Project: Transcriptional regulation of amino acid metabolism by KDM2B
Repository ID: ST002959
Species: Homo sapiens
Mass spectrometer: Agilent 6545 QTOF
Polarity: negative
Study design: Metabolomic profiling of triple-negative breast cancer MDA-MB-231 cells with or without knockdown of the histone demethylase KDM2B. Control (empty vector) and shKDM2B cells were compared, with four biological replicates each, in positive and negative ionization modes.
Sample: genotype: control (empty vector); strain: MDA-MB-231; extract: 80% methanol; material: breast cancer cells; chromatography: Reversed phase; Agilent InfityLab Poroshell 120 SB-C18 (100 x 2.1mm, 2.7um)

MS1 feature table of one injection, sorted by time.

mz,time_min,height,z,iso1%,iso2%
235.0217,3.84,6.4e4,-,-,-
351.1332,3.84,6.1e4,1,24,-
723.9783,3.84,5.7e4,1,34,8
413.1041,3.84,5.6e4,1,27,-
212.0923,3.84,5.3e4,-,-,-
216.0379,3.84,5.2e4,-,-,-
611.1261,3.84,5.0e4,1,36,17
200.0477,3.84,4.9e4,-,-,-
248.0329,3.84,4.8e4,-,-,-
492.2462,3.84,4.5e4,1,31,-
135.0093,3.84,4.5e4,-,-,-
187.0601,3.84,4.5e4,-,-,-
277.0859,3.84,4.1e4,-,-,-
120.0144,3.84,3.8e4,-,-,-
732.9956,3.84,3.7e4,1,34,13
268.0632,3.84,3.5e4,-,-,-
146.0254,3.85,1.3e5,-,-,-
144.0338,3.85,1.3e5,-,-,-
100.0073,3.85,1.2e5,-,-,-
119.0334,3.85,6.5e4,-,-,-
435.1186,3.85,4.4e4,1,16,-
231.0869,3.85,3.6e4,-,-,-
149.0058,3.85,3.6e4,-,-,-
244.1298,3.86,9.5e4,-,-,-
241.0104,3.86,3.9e4,-,-,-
302.1356,3.86,3.7e4,-,-,-
328.1147,3.87,6.3e4,-,-,-
117.0179,3.88,1.3e5,-,-,-
487.6041,3.90,3.5e4,2,40,-
489.1295,3.91,3.4e5,1,20,4
235.0718,3.92,2.1e5,-,-,-
201.1235,3.92,4.8e4,-,-,-
207.9306,3.92,3.7e4,-,-,-
567.9150,3.93,2.2e5,1,21,9
258.1459,3.93,5.4e4,-,-,-
330.1671,3.93,4.3e4,-,-,-
265.0826,3.95,2.7e5,1,14,-
604.9053,3.97,4.9e4,-,-,-
247.1119,3.99,1.2e5,-,-,-
98.9476,4.00,5.6e4,-,-,-
